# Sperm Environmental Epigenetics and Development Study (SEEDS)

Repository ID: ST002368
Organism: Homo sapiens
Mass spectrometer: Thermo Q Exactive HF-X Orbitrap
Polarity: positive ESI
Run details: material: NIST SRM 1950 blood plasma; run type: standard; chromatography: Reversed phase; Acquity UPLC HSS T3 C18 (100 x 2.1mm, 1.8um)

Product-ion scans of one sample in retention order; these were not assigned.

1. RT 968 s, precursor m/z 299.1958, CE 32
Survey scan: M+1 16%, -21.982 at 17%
W below 5%: m/z 69.0702 83.0854 95.0855 200.8962 216.8920 285.1767
Vs above 60% of base peak: m/z 299.1961

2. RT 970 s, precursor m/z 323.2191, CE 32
M 5-25%: m/z 84.9373 102.9481 144.9962 191.8786 209.8872 218.8649 220.8849 224.8775 234.8596 236.8771 248.8791 252.8727 290.9246
S 25-60%: m/z 72.9367 190.8732 206.8683
Vs above 60% of base peak: m/z 208.8839 308.9355

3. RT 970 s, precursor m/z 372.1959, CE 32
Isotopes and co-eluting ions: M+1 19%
W below 5%: m/z 86.0961 280.2217 325.6718 356.0673 358.1934
M 5-25%: m/z 57.0704 106.0507 133.0356 134.0369 203.8762 298.2295 305.9433 312.2971 316.2414 323.9527 334.2542 340.1833
Vs above 60% of base peak: m/z 283.2635

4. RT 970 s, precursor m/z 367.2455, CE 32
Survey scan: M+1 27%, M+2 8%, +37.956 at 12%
S 25-60%: m/z 71.0855 121.1022 131.0016 135.1167 139.0588 350.7590
Vs above 60% of base peak: m/z 57.0701 81.0700 85.0289 95.0857 109.1011 138.0549 146.9732 308.2693 335.1759 338.9316

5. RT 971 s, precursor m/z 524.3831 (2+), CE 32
M 5-25%: m/z 81.0700 83.0856 85.1013 95.0856 104.1071 109.1013 239.2372 240.1297 241.0221 311.1676 314.2776 359.2449 387.2041 461.2398 479.2520
S 25-60%: m/z 313.2737 405.2148
Vs above 60% of base peak: m/z 184.0736

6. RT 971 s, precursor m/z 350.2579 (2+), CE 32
W below 5%: m/z 81.0700 109.1010 149.0124 296.1978 313.2740
M 5-25%: m/z 57.0701 71.0856 85.1012 95.0855 223.0485 231.6449 313.2038 387.2417
S 25-60%: m/z 112.0282 131.0017 231.1431 295.1944
Vs above 60% of base peak: m/z 350.2578

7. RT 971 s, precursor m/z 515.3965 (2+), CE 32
W below 5%: m/z 85.1013 95.0856 231.6442 313.2749
M 5-25%: m/z 112.0282 131.0016 223.0489 231.1430 295.1942 313.2040 387.2415
S 25-60%: m/z 350.7592
Vs above 60% of base peak: m/z 350.2576

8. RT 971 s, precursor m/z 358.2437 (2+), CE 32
M 5-25%: m/z 81.0701 83.0858 109.1014 146.9736 239.0221 310.1690 385.2021 459.2412
S 25-60%: m/z 57.0701 71.0857 85.1012 95.0857 164.9846 311.1669 313.2740 329.1780 402.2172
Vs above 60% of base peak: m/z 403.2144

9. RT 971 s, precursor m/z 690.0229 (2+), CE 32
M 5-25%: m/z 95.0856 109.1013 240.1296 241.0216 314.1681 314.2759 388.2025 406.2153 461.2413 480.2531
S 25-60%: m/z 239.2372 359.7455 360.2437 387.2042 405.2148 479.2513
Vs above 60% of base peak: m/z 313.2738 359.2445

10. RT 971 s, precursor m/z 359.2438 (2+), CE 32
M 5-25%: m/z 67.0541 166.9841 239.2369 479.2480
S 25-60%: m/z 81.0699 83.0855 85.1011 109.1013 208.9964 241.0218 313.2736 387.2055 406.2158 461.2388
Vs above 60% of base peak: m/z 57.0703 71.0857 95.0857 405.2149

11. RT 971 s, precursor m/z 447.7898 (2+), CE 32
M 5-25%: m/z 69.0703 83.0857 86.0962 156.5186 312.0314 314.0304 369.2330 429.3342
S 25-60%: m/z 282.1530 283.1517 295.1939 313.2763 415.2382
Vs above 60% of base peak: m/z 104.1072 184.0736 281.6490 282.6522 313.2046

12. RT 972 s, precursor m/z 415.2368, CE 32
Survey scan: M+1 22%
W below 5%: m/z 112.9911 131.0017
M 5-25%: m/z 327.2233 331.2150 369.2311
S 25-60%: m/z 295.1943
Vs above 60% of base peak: m/z 313.2050

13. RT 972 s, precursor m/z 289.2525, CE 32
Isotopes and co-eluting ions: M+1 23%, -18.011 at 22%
S 25-60%: m/z 67.0544 79.0544 81.0700 95.0856 109.1013 131.0857 133.1014 145.1014 149.1328 163.1480 177.1638 191.1792 257.2476
Vs above 60% of base peak: m/z 93.0701 107.0857 121.1014 135.1170 271.2416

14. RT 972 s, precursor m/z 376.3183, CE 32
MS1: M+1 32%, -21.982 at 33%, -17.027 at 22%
W below 5%: m/z 94.0717 94.0869 114.0661 131.0018 149.0121 210.1270 330.1779
Vs above 60% of base peak: m/z 376.3189

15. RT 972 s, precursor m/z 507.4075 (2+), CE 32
W below 5%: m/z 71.0859 85.1012 95.0859 104.0393 223.6557 227.1234 313.2744 339.2516
M 5-25%: m/z 86.0966 125.0001 184.0735 207.0720 223.1547 342.7703 372.2667
S 25-60%: m/z 342.2692 371.2640
Vs above 60% of base peak: m/z 104.1071

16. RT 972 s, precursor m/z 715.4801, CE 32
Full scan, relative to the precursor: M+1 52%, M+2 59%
M 5-25%: m/z 57.0687 71.0838 95.0855 146.9740 164.9847 307.1353 314.2784 337.1816 343.1962 347.1879 623.4347 641.4414
S 25-60%: m/z 309.1503 311.1667 385.2031 403.2139
Vs above 60% of base peak: m/z 313.2734 329.1774

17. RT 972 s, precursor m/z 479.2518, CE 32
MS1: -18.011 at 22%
M 5-25%: m/z 148.9749 158.9953 173.0106 174.9907 181.0523 189.0064 205.0020 208.9962 209.0837 223.0117 233.0315 313.2738 314.1729 331.1811 387.2037 461.2395
S 25-60%: m/z 166.9850
Vs above 60% of base peak: m/z 405.2148

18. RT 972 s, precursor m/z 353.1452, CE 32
Vs above 60% of base peak: m/z 59.9286 61.2530 88.3219 216.2624

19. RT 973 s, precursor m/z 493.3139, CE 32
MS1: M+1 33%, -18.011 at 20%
W below 5%: m/z 57.0698 69.0430 95.0851 104.1069 107.0848 109.1008 145.0995 147.1154 184.0717 327.2343 327.7243 352.2652 353.2618 439.3546 457.3603 475.3724
Vs above 60% of base peak: m/z 493.3194

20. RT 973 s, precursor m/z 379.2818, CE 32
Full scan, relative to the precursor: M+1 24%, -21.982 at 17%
W below 5%: m/z 94.8125
Vs above 60% of base peak: m/z 379.2817

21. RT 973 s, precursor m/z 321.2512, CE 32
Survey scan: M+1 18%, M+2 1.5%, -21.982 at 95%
Vs above 60% of base peak: m/z 321.2516

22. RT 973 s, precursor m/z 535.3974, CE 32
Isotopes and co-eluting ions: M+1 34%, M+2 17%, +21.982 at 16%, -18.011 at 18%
W below 5%: m/z 219.1354
S 25-60%: m/z 535.3995
Vs above 60% of base peak: m/z 339.2505

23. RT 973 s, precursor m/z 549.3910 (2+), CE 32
W below 5%: m/z 188.9695 189.0047 200.9694 236.9934 383.1987 503.2571 989.2822
M 5-25%: m/z 80.9480 86.0962 104.1070 149.0596 167.0710 176.9700 185.0759 282.9973 419.3566
S 25-60%: m/z 107.0494
Vs above 60% of base peak: m/z 184.0737

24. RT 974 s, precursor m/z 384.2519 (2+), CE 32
S 25-60%: m/z 104.3461 281.0118 299.0576 311.2927 352.1098
Vs above 60% of base peak: m/z 57.0700 80.9477 100.1120 213.9674 227.9828 231.9766 245.9918

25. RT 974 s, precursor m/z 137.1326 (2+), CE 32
M 5-25%: m/z 59.9308 76.9333 77.9410 81.0704 90.9487 94.9444 95.0854 95.9512 109.0641 122.9392 122.9751 124.9543 137.1341 140.9495
S 25-60%: m/z 60.9383 93.9358
Vs above 60% of base peak: m/z 106.9437 108.9593

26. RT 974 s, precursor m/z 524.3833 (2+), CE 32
W below 5%: m/z 341.3051
M 5-25%: m/z 86.0965 125.0001 506.3608
Vs above 60% of base peak: m/z 104.1071 184.0735

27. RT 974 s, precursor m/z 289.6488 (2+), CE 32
M 5-25%: m/z 81.0700 85.1012 104.1072 106.0865 149.5485 156.5189 184.0734 237.9929 240.0993 252.9563 271.2343
S 25-60%: m/z 57.0702 71.0857 95.0856 289.6492 312.0294 330.0394
Vs above 60% of base peak: m/z 256.0032

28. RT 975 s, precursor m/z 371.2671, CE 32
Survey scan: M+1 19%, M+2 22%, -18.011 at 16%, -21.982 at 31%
W below 5%: m/z 91.0573 218.8698 220.8851 310.9344 323.9519 324.9487 328.9480 337.1842 339.1994 355.0691
M 5-25%: m/z 73.0468 202.8747 285.0121 304.9440 312.2959 322.9516 357.2079
Vs above 60% of base peak: m/z 371.2682

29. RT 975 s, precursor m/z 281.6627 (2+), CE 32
M 5-25%: m/z 57.0702 71.0859 86.0965 104.1070 112.9910 120.5192 149.0347 164.5452 240.0996 296.0586 323.2250 341.2365
S 25-60%: m/z 129.5246 184.0735 272.6575
Vs above 60% of base peak: m/z 148.5323 157.5376 281.6624

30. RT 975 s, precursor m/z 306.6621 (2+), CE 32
M 5-25%: m/z 332.0400
S 25-60%: m/z 81.0700 85.1012 95.0857 104.1072 109.1013 186.0312 259.0016 290.1487 312.0261 315.0285 330.0356 333.0374
Vs above 60% of base peak: m/z 57.0702 71.0857 240.0997 256.0143 314.0297
